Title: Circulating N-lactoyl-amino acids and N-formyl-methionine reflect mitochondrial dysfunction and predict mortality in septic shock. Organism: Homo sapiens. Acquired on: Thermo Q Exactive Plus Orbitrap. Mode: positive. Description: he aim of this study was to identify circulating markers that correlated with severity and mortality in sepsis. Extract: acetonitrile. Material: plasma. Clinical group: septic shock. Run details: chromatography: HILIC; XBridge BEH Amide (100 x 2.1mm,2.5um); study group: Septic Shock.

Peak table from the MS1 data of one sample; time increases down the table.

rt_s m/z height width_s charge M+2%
190 180.065 4.7e5 14 1 -
190 583.255 3.5e5 24 1 -
190 324.135 3.1e5 6 - -
190 267.009 2.5e5 9 - -
190 195.099 2.3e5 6 - -
190 312.135 2.3e5 7 - -
190 267.059 2.2e5 5 - -
190 462.153 2.0e5 4 - -
190 190.050 1.8e5 6 - -
190 274.201 1.7e5 14 - -
190 506.179 1.7e5 4 - -
190 110.035 1.2e5 4 - -
190 144.066 1.2e5 5 - -
190 127.123 1.1e5 10 - -
190 85.028 1.1e5 10 - -
190 396.162 9.6e4 5 - -
190 156.077 9.4e4 21 - -
190 119.035 9.4e4 4 - -
190 294.957 8.6e4 4 - -
190 481.068 7.7e4 5 - -
190 111.092 7.6e4 72 - -
190 319.970 7.4e4 4 - -
190 126.055 7.3e4 4 - -
190 195.077 6.8e4 15 - -
190 280.115 6.8e4 9 - -
190 159.077 6.7e4 7 - -
190 248.059 6.5e4 8 - -
190 313.085 6.4e4 4 - -
190 89.035 6.2e4 5 - -
190 175.054 6.0e4 10 - -
190 289.041 5.9e4 4 - -
190 379.194 5.3e4 7 - -
190 188.092 5.2e4 9 - -
190 582.245 5.1e4 16 - -
190 172.097 4.8e4 24 - -
190 479.201 4.8e4 11 - -
190 243.134 4.8e4 16 - -
190 136.112 4.5e4 7 - -
190 581.239 4.4e4 20 - -
190 261.145 4.3e4 7 - -
190 130.050 4.3e4 6 - -
190 220.108 4.2e4 7 - -
190 329.005 4.2e4 34 - -
190 251.083 3.8e4 10 - -
190 480.232 3.8e4 21 - -
190 178.123 3.5e4 14 - -
190 255.145 3.4e4 7 - -
191 332.243 1.1e6 12 - -
191 138.055 7.6e5 7 - -
191 245.077 6.2e5 7 1 -
191 80.948 5.8e5 12 - -
191 186.076 4.7e5 6 - -
191 82.945 2.5e5 8 - -
191 245.027 2.1e5 5 - -
191 96.922 2.0e5 8 - -
191 251.102 1.7e5 6 - -
191 158.118 1.3e5 6 - -
191 168.066 1.2e5 7 - -
191 198.862 9.6e4 5 - -
191 514.337 6.2e4 11 - -
191 346.132 5.6e4 4 - -
191 425.193 5.6e4 11 - -
192 439.173 1.2e6 12 1 -
192 136.048 8.8e5 11 1 -
192 370.172 4.6e5 9 - -
192 193.163 2.4e5 5 - -
192 437.194 1.2e5 8 - -
192 426.321 9.0e4 23 - -
192 96.008 5.5e4 6 - -
193 100.076 5.1e5 7 - -
193 339.141 3.6e5 9 - -
193 85.028 8.6e4 8 - -
194 114.080 1.1e6 6 - -
194 114.059 9.2e5 8 - -
194 288.182 6.9e5 5 - -
194 172.119 5.4e5 11 - -
194 371.167 3.6e5 6 - -
194 333.246 2.2e5 12 - -
194 249.107 1.7e5 5 - -
194 450.201 4.9e4 9 - -
194 88.112 4.7e4 43 - -
195 521.277 1.0e6 6 1 -
195 114.052 6.8e5 8 - -
195 118.065 4.8e5 7 - -
195 153.140 4.3e5 6 - -
195 107.085 4.0e5 6 - -
195 93.070 3.5e5 6 - -
195 477.250 3.0e5 6 - -
195 79.054 2.2e5 5 - -
195 81.070 8.2e4 8 - -
197 228.122 8.9e5 8 - -
197 86.071 2.4e5 9 - -
197 258.108 2.4e5 12 - -
197 99.043 1.7e5 9 - -
197 114.733 1.4e5 9 - -
197 153.058 7.2e4 12 - -
198 112.050 5.5e5 13 - -
198 124.087 3.9e5 102 - -
198 302.196 3.0e5 8 - -
198 279.131 1.7e5 8 - -
